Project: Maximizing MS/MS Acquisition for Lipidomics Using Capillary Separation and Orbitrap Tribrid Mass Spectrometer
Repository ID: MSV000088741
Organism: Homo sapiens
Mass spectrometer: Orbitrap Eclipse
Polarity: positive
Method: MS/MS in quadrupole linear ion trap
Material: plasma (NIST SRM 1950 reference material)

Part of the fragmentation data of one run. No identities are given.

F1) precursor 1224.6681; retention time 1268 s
259.2290 19
327.1000 14
393.1400 33
454.9860 18
455.3620 100
455.7591 25
553.1950 16
555.3700 14
562.3190 20
578.8630 18
581.3000 14
599.9910 21
689.6570 18
846.6241 17

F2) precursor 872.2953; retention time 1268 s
73.9320 9
82.9851 23
85.0320 17
97.9931 8
111.0931 15
267.8741 11
294.1540 25
314.2720 10
551.8630 9
590.0010 100
590.3791 47
634.0400 47
706.0050 8
828.3080 12

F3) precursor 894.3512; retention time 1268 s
73.9420 9
105.1390 11
124.9960 100
184.0070 9
274.0040 7
313.8680 7
419.2270 9
426.7010 10
633.0950 8
654.0240 10
669.5081 8
671.6210 7
683.7420 10
695.8270 6

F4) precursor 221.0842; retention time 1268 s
56.9680 5
72.9961 24
75.0331 9
91.0280 23
92.9830 13
95.0320 4
107.1301 5
121.0860 4
135.1080 4
139.0821 4
148.9541 100
177.0020 10
181.1090 4
209.0701 8

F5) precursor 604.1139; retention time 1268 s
73.9930 50
83.0591 53
126.9361 65
358.7870 60
414.8971 100
428.3960 42
443.9650 65
457.0070 49
471.7630 56
478.7421 63
490.3761 43
490.8560 43
493.1620 65
549.1741 36

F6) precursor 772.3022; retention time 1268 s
69.0581 24
73.9891 12
83.0991 24
97.1190 24
111.1070 13
184.1550 12
268.3040 15
269.3330 25
295.2770 21
316.2661 14
490.0960 100
491.0551 80
534.2350 36
535.1550 21

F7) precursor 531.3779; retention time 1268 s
104.1261 10
105.0981 5
119.0551 15
120.9850 7
133.0271 6
148.9910 12
181.0341 45
184.0701 13
201.0300 100
219.0590 10
314.3170 45
475.2950 8
513.4140 9
514.3160 14

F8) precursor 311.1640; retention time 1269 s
56.9660 100
68.9790 9
73.0300 10
91.0321 12
109.0630 8
199.0690 12
213.0720 10
221.0871 52
225.0141 28
227.1040 50
237.0990 16
239.0250 83
255.0750 98
283.1681 73

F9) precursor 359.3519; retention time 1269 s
54.9700 11
56.9260 31
68.9470 8
71.0510 23
81.0570 8
85.0360 16
88.9881 39
99.1080 100
100.0370 33
107.0630 22
226.0910 8
270.1840 17
303.1290 31
341.1270 9

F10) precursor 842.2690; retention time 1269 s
124.9820 17
184.0100 23
569.8870 23
571.0200 10
597.9561 9
616.0160 100
640.2620 12
642.0630 10
655.9720 78
656.6420 14
696.1551 10
726.1640 20
754.4720 11
824.2891 25

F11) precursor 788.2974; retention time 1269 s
81.0920 20
95.0400 24
97.0890 16
109.0200 12
170.1900 12
184.1150 39
267.2060 23
268.2971 34
310.2281 52
311.2520 100
314.3550 40
315.2491 62
316.3420 71
772.2371 37

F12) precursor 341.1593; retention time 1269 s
54.9600 17
56.9571 21
71.0630 10
72.9660 64
81.0060 9
83.0610 9
85.0830 7
91.0151 66
95.1030 11
99.0890 100
284.2220 7
285.1750 15
323.3221 9
324.9360 22

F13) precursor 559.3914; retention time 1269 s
151.1100 5
235.1180 5
241.0470 8
291.1071 21
297.1060 11
347.2231 100
403.2940 42
429.3150 9
441.3020 31
447.2910 12
459.2841 7
485.3900 16
503.2510 21
541.4890 11

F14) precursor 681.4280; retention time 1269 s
439.1941 9
457.2330 10
479.2260 5
481.2200 22
495.1620 9
513.2891 100
535.3491 29
537.3651 24
551.3610 9
569.3511 90
591.4050 23
593.3860 9
625.4321 50
647.4431 20

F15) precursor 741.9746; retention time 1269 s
95.0721 16
184.0150 32
286.0050 22
286.3260 84
382.7480 23
410.8210 44
482.7720 19
494.7271 43
495.1900 17
508.9191 20
509.8400 30
523.8511 17
536.8901 93
618.8281 100

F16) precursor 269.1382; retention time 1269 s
54.9731 43
56.9991 100
58.0290 10
68.9220 30
71.0260 71
81.0520 14
82.9860 15
94.9660 11
99.0370 81
100.1070 51
158.1770 37
210.1720 15
214.0430 13
252.1981 14

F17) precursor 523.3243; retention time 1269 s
86.1040 7
104.1131 77
109.0260 5
184.0230 100
185.1130 30
209.0160 5
365.2661 8
381.2330 4
403.3441 7
411.5060 4
463.3360 42
467.3690 7
487.3931 5
505.4030 20

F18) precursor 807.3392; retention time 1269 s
95.1050 2
184.1250 100
185.1091 16
222.0211 3
490.0630 9
534.0291 5
550.4581 2
551.4130 4
662.3621 8
772.4070 11

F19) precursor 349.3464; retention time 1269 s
57.0610 100
66.9601 28
68.9881 42
71.0570 44
81.1010 57
83.0840 80
95.0940 72
97.1080 47
110.9990 79
119.1460 38
146.9541 84
148.9520 66
228.8100 52
229.1710 58

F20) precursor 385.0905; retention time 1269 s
73.0160 17
86.9210 7
91.0260 13
99.0970 12
102.1401 8
148.9780 22
166.9590 18
221.1541 37
225.0211 100
226.9641 14
239.0201 48
295.1000 17
299.0170 23
356.7520 57

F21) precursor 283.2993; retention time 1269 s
54.9701 13
56.9891 10
69.0910 10
71.0251 4
83.0500 7
85.0900 2
88.1220 36
95.0850 2
97.0981 5
142.1111 100
227.1310 2

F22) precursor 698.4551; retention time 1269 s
119.0871 17
148.9870 32
166.9520 16
221.0060 60
225.0231 82
239.0090 100
295.1400 54
299.1080 44
369.1730 48
513.2380 45
569.3470 68
591.4050 15
625.3450 93
681.4540 40

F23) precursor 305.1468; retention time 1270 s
57.0120 56
69.0021 60
70.9960 40
81.0340 63
95.0110 62
111.1100 75
121.1620 44
123.0840 100
135.1010 55
151.0400 44
163.8870 37
164.1890 39
259.1631 42
287.1820 67

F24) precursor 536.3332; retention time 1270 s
72.9630 4
74.0180 6
91.0061 4
149.0450 16
167.0121 14
221.1200 5
223.0620 4
239.0771 5
280.9991 11
299.0670 100
344.8781 12
358.9310 10
415.0291 33
503.0020 11

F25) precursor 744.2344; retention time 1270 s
81.0730 45
95.0931 74
109.0980 51
184.0050 91
248.1720 100
266.2050 82
412.7000 51
427.7551 34
454.5570 43
489.9750 49
496.7690 60
511.8300 68
538.9120 97
620.9280 79

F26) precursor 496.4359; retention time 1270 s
86.0340 6
104.0760 67
123.0950 6
183.7760 3
184.1371 100
283.2870 5
313.3391 3
340.3000 37
478.3101 16

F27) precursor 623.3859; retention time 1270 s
399.1060 4
455.2720 30
511.3430 100
567.3550 46
567.8470 2

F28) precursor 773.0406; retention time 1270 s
69.0070 20
71.0430 9
73.8761 10
83.1080 27
85.1110 9
97.0380 19
98.0441 9
268.3070 17
295.3490 31
489.9800 100
491.0070 70
534.0140 37
534.9921 29
729.3331 10

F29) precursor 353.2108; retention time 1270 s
57.0011 53
69.0181 9
70.9811 11
84.9551 6
95.0440 8
97.1000 8
109.1090 6
111.0810 5
123.0480 7
135.1330 4
241.1861 19
293.2530 5
297.1560 100
335.3091 8

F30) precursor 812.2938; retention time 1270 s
184.0440 100
265.2050 5
293.3210 9
532.8850 6
536.3370 6
555.8500 13
627.8400 24
628.2580 35
666.1480 8
675.3390 5
684.4400 9
686.2400 5
692.6170 5
769.2340 7

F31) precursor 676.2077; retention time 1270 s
71.1040 4
85.0670 2
104.0400 3
184.1490 12
230.1850 100
383.7260 5
398.8091 2
425.7761 5
467.8550 5
507.9230 4
510.0220 5
524.8860 4
552.0560 9

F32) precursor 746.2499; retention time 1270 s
69.0641 3
81.0080 6
86.1230 3
95.0420 6
109.0991 4
125.0020 3
137.0880 3
184.0891 100
224.1481 6
250.1960 10
267.9691 2
268.2750 13
622.8130 3

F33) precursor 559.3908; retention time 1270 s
161.0600 17
263.1290 15
291.0710 13
292.1380 14
337.2650 26
347.2200 66
348.1760 100
403.2250 16
404.2270 36
442.2711 39
486.2531 10
504.2760 24
525.5140 29
542.2451 9

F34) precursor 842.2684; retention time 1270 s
73.9880 82
183.9050 100
613.0710 34
616.1030 63
616.8840 65
650.9890 28
657.0020 50
657.4480 26
683.1970 29
684.4641 29
737.1480 38
769.4200 27
785.3000 33
825.3201 45

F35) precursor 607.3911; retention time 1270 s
148.9301 6
167.0441 6
183.9641 53
221.1310 13
224.9821 27
227.1441 7
239.0470 23
295.0430 7
358.9171 6
439.1840 11
495.4150 86
547.4141 14
551.3240 100
589.2911 12

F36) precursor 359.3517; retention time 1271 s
70.9980 38
85.0680 24
89.0310 48
99.0301 100
100.0311 26
100.9420 33
105.0921 21
107.1181 25
115.0940 34
141.9560 33
163.0240 72
304.0150 31
304.3430 44
342.2681 22

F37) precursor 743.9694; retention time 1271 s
148.9871 25
184.0520 26
249.1611 24
412.8850 40
413.7070 30
429.0000 45
497.8520 66
498.4100 29
512.9390 50
538.9171 23
539.5650 25
539.9051 58
620.9950 42
621.9250 100

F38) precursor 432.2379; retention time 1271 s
56.9980 8
69.0470 15
83.0090 8
85.0340 8
91.0201 7
99.0511 7
107.1001 7
111.0110 12
129.0450 10
135.0390 100
146.9281 7
165.0420 18
167.1320 10
415.2320 8

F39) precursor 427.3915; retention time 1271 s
57.0271 10
69.0461 3
71.0701 14
97.1111 4
121.1230 12
139.1700 31
149.1001 4
157.1261 2
165.0820 3
167.1340 2
185.1080 29
203.1800 100

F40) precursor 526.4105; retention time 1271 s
83.0731 46
97.1230 15
99.0520 20
100.1400 20
104.0700 15
111.1111 74
125.0270 32
133.0451 15
153.0040 22
161.0550 18
184.0360 26
207.1231 25
209.1840 18
253.1520 100

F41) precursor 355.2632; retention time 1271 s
56.9040 89
72.9871 28
83.0420 6
91.0780 25
175.0941 6
187.0661 100
215.1951 11
225.1300 9
229.0840 22
243.1201 31
271.2321 7
281.2141 10
285.0251 46
299.2210 59

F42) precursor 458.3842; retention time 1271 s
109.1070 4
127.1701 20
152.9671 6
181.0811 10
185.0910 3
199.1640 6
203.1660 10
308.3110 11
315.1411 2
345.1771 10
346.1581 23
401.2850 15
401.8150 3
402.2510 100

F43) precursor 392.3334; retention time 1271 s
57.0210 14
57.9660 4
71.0250 18
72.0061 5
99.0260 3
148.9921 100
150.0031 49
166.9760 10
168.0120 5
314.3590 20
372.2040 4

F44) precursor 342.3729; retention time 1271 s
54.9211 17
56.9720 100
69.0840 17
71.0190 17
72.9510 10
85.0960 47
90.9940 19
97.0660 11
99.1011 92
100.0650 30
161.1461 18
161.9520 12
230.1241 8
286.1830 21

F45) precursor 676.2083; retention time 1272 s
183.9780 33
230.2030 46
231.1660 66
356.7020 36
384.7720 67
399.6581 15
400.0430 21
426.8750 73
441.7880 24
468.8481 63
483.7990 28
510.9940 67
525.9091 50
553.0430 100

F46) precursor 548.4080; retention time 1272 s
81.0971 2
82.9991 3
104.0520 2
119.0550 3
123.0390 2
154.9330 6
184.0710 4
210.2231 3
329.2231 3
376.4460 100
394.4861 57
474.4110 10
530.5150 44
531.4431 2

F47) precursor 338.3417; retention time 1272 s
56.9580 37
69.0360 20
70.9530 19
81.0220 14
83.0670 25
84.0591 25
88.0291 20
94.9751 16
97.0660 16
102.1090 53
111.0120 15
283.2650 100
284.2370 37
305.3420 14

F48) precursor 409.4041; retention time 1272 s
56.9820 93
69.0120 52
71.0750 40
81.0570 65
83.0750 65
97.0840 66
123.0220 50
139.0540 29
148.9610 29
177.2180 30
229.0060 100
271.0031 77
353.0560 49
392.4081 28

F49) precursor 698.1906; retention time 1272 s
119.1240 79
120.0780 29
133.0670 14
148.9590 22
167.0461 30
221.0690 71
225.0260 80
226.9450 17
239.1050 100
281.0610 13
295.0920 68
299.1060 70
313.1350 14
369.1140 50

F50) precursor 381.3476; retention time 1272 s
56.9571 13
67.0240 8
69.0450 22
71.0650 7
81.0411 17
83.0881 20
85.9911 100
95.0461 28
96.9950 16
109.1421 16
111.1011 11
121.0240 12
135.1600 10
265.2550 13

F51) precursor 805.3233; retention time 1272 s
81.0490 3
83.0360 4
95.0521 8
97.0680 3
109.0680 6
128.0180 3
183.2211 13
184.0750 10
184.9620 3
267.2780 41
284.2820 5
292.2370 6
310.3411 100
328.2260 6

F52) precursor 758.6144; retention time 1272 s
86.1000 3
184.1060 100
265.2640 2
381.3510 68
603.6750 13
758.6170 7

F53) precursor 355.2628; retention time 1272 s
56.9631 100
57.9341 27
73.0021 47
74.0130 16
90.9901 34
187.1151 76
188.0860 75
216.0920 13
230.1700 25
243.1220 14
244.3010 14
284.9840 26
285.9350 63
300.1780 76

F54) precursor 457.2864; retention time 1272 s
289.1060 4
345.1381 30
400.8130 2
401.2740 100

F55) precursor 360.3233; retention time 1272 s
57.0500 48
83.0100 33
95.0210 53
99.0570 50
109.1111 62
123.1450 38
129.0230 83
163.0980 36
185.0700 44
249.0370 100
301.2570 33
305.0960 93
319.0880 32
343.1530 62

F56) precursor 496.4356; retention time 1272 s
104.0760 61
105.0740 15
123.1420 19
124.1490 8
184.0361 91
185.0540 24
283.2701 7
284.1160 6
340.3200 45
340.9490 6
341.3611 100
367.2940 6
441.2210 9
479.3101 24

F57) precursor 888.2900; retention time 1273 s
85.0480 11
95.1140 10
102.0280 55
113.0910 8
123.0400 8
151.1101 6
164.8580 6
267.2090 11
268.2810 8
292.1910 6
310.2210 53
311.2520 100
627.9720 6
755.6640 6

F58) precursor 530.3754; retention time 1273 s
86.0500 6
102.0770 3
104.1031 77
105.0980 22
184.0231 100
185.0491 28
369.2241 5
401.2810 28
418.2170 6
457.2470 78
473.3810 5
474.3390 13
512.4470 25
513.3690 25

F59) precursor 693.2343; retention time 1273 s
184.0560 37
384.9050 31
426.8490 33
467.9821 21
509.9490 30
510.4220 22
510.7970 28
524.8590 33
525.2610 25
551.9840 80
592.5010 28
633.8831 44
648.4011 33
677.2681 100

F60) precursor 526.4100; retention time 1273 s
415.3120 22
471.3220 100

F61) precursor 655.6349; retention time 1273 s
119.0741 42
120.1370 24
121.1420 6
133.0420 4
328.3061 100
329.0701 3
441.2270 3
458.3000 10
504.7380 6
514.3590 8
526.2580 3
531.6780 3
582.3071 15
638.4670 9

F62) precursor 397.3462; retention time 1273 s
56.9071 32
66.9820 14
71.0960 14
81.0291 27
85.1220 10
109.0850 15
111.0680 10
119.1250 20
123.0810 16
133.0840 70
161.0470 23
175.0840 9
285.2820 24
341.2690 100

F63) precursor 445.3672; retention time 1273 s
57.0020 23
71.0260 34
73.0160 9
83.1140 5
85.1010 33
91.1090 5
97.0981 4
98.9850 10
139.0381 4
149.0101 100
167.0840 12
359.0830 6
360.9880 13
429.3460 9

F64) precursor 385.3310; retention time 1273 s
73.0370 16
87.0770 18
90.9640 13
99.0300 18
115.0551 20
149.0520 23
167.0520 16
221.1080 32
225.0921 100
227.0350 14
239.0851 42
295.0591 16
298.9781 23
367.2990 13

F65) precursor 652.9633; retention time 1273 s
118.9900 27
120.0911 11
385.8340 35
426.8860 12
427.7500 25
457.4061 19
469.7570 24
511.8990 46
525.1580 15
526.8980 15
553.9840 100
581.1220 59
586.0801 26
637.2830 34

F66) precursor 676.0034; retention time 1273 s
184.1410 8
230.2470 100
355.6870 14
383.8550 31
384.7610 8
398.8180 23
425.6640 17
426.0010 16
440.6640 10
467.8760 41
482.8620 18
509.9240 54
525.0030 27
551.9940 69

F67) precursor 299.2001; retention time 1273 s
56.9401 100
83.0430 11
107.0660 12
109.1430 8
119.0880 9
122.9650 9
131.0980 9
135.0440 9
187.0580 90
215.0121 9
225.1411 10
229.0811 18
243.0621 26
281.0891 21

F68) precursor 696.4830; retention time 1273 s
119.0550 100
120.1291 44
133.0350 21
134.0490 8
149.0280 9
167.0310 7
221.0811 24
225.0520 22
239.0941 33
295.0430 19
299.0391 22
369.1060 12
625.4031 4
681.5280 8

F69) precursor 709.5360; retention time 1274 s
119.1121 7
123.0540 7
183.9760 7
283.1920 12
284.2440 13
340.3790 100
341.4160 98
525.2040 5
581.3051 17
581.8990 5
591.4760 7
637.4410 16
647.5670 17
693.5370 12

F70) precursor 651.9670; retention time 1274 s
355.8040 23
397.7230 10
398.8090 10
425.7190 31
426.1551 21
441.0700 11
467.8590 66
482.8770 27
509.9460 75
524.9250 58
531.2971 13
551.7421 17
552.0671 100
584.0280 34

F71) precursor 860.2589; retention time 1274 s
81.0691 6
85.0470 5
95.0090 19
109.0210 8
150.9990 4
169.1480 31
184.0321 18
238.2420 8
239.2120 100
281.9700 3
282.2860 61
282.9370 3
592.5080 5
824.3750 3

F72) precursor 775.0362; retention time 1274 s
184.0371 21
254.2870 19
310.3510 20
311.2881 20
425.8321 65
440.8430 27
467.8880 40
482.8540 24
509.8460 100
513.9470 32
541.9470 64
578.0470 40
604.9110 35
714.9760 33

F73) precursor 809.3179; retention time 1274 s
81.0031 26
83.0551 6
95.0420 6
114.0661 6
124.0740 8
142.0220 34
146.9401 8
184.0820 100
184.9230 23
475.9510 22
519.4631 8
519.9240 23
774.3860 7
791.1761 7

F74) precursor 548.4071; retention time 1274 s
71.1020 7
81.0870 8
123.1621 6
165.0291 7
184.1961 6
376.3401 10
377.3890 100
394.4240 9
395.4200 65
437.2530 19
489.4561 8
493.2490 48
513.4770 7
531.4380 54

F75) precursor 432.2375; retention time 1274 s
57.0480 62
68.9830 14
71.0480 100
85.0291 76
95.0491 8
98.9861 20
111.0570 10
119.0780 77
120.0710 44
135.0611 19
136.0720 13
149.0231 95
166.9061 26
377.0770 12

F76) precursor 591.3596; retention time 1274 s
86.1030 3
104.0620 100
125.0970 3
184.0080 14
373.0821 6
374.2300 3
429.1420 4
430.2270 12
480.2141 7
485.2260 3
486.3300 7
531.3251 3
535.4720 7
536.3410 42

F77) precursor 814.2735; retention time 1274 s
81.0951 4
96.9531 3
137.0430 9
183.9840 59
432.9650 4
553.6100 5
555.8370 7
599.0090 9
599.3250 5
615.9240 4
628.0980 100
628.7290 4
698.3070 5
796.1710 4

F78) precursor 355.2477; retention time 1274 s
56.9520 97
72.9960 21
91.0220 19
187.0130 100
201.1201 5
215.1021 9
225.0551 9
229.1290 24
243.1221 31
269.1800 6
271.1891 6
281.2040 7
285.0060 36
299.2331 65

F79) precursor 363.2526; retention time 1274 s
56.9210 47
81.0070 8
85.0630 5
95.0270 7
109.0330 5
123.0510 16
135.1630 4
149.0341 100
159.0430 4
195.1031 8
202.0051 6
250.9570 34
307.0460 18
345.2850 5

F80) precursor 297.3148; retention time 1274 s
54.9470 82
57.0160 76
69.0441 53
71.0321 27
73.0160 32
83.0861 33
95.1300 25
97.0470 38
111.0400 26
121.1380 22
133.0680 34
225.0950 52
226.9780 100
241.1021 30

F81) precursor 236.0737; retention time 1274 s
55.9440 9
56.9900 37
57.9520 14
76.9760 9
95.0701 41
104.1130 14
105.0351 7
133.0370 7
135.0760 6
141.0100 48
171.1230 6
179.0311 6
180.1120 39
219.0050 100

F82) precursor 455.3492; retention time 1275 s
56.9771 19
70.9800 22
81.0400 16
142.0761 73
149.0920 22
167.1680 32
168.0691 30
174.1090 50
184.0930 21
230.9780 57
232.1550 100
283.2300 47
356.3140 28
400.2881 15

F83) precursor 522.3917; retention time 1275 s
86.1011 6
104.1261 71
183.9771 100
339.3460 4
350.4250 32
368.4350 16
445.3630 2
448.4171 4
504.4430 30

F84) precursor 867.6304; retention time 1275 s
80.9060 2
102.0560 4
123.1300 6
311.3560 14
368.4060 100
368.9870 3
394.2730 4
449.3661 8
466.3960 4
466.7370 2

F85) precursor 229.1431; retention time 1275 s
54.9451 7
68.9710 16
83.0520 4
88.1040 4
95.0430 4
97.0900 2
100.1011 100
104.9890 2
108.0730 6
114.1100 13
115.0311 7
142.0980 2
151.0041 3
211.0310 2

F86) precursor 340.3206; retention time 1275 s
57.0000 25
69.0861 10
83.0890 10
84.0830 16
88.0571 52
100.0510 10
102.1170 54
121.0300 8
182.1210 10
210.1901 11
227.1900 9
283.2790 100
284.1530 27
305.1660 10

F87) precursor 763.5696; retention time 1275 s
81.0700 14
134.9690 16
184.0941 100
243.0641 18
323.2771 11
365.3330 14
366.2540 22
379.1691 12
421.2610 23
442.2070 14
463.2240 16
703.5870 83
703.9850 13
704.5470 13

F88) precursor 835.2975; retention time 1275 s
81.0160 73
97.0530 20
125.1150 64
184.1291 100
184.9561 17
211.0540 21
239.0470 24
298.9960 22
299.8950 14
301.1710 14
355.0110 16
356.0540 23
356.9980 20
359.1481 14

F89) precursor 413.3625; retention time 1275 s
56.9671 18
71.0520 16
83.0510 13
85.0460 13
97.1360 18
111.1290 18
125.0640 21
129.0891 8
157.0271 9
170.9820 24
175.0570 12
189.0500 32
301.0561 100
313.2271 7

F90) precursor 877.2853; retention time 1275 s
95.0230 56
142.0820 27
147.1940 27
150.9750 33
235.0530 32
239.0600 100
282.1920 100
308.0010 28
575.8970 27
636.3011 27
697.0991 30
705.9100 29
772.3881 31
817.3511 41

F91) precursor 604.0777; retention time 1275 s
83.0330 68
126.0540 100
183.9771 9
312.2510 14
385.8130 12
400.9641 12
413.7641 14
428.7690 29
455.6810 14
470.8980 13
489.7450 23
490.1530 31
490.4990 12
497.9080 10
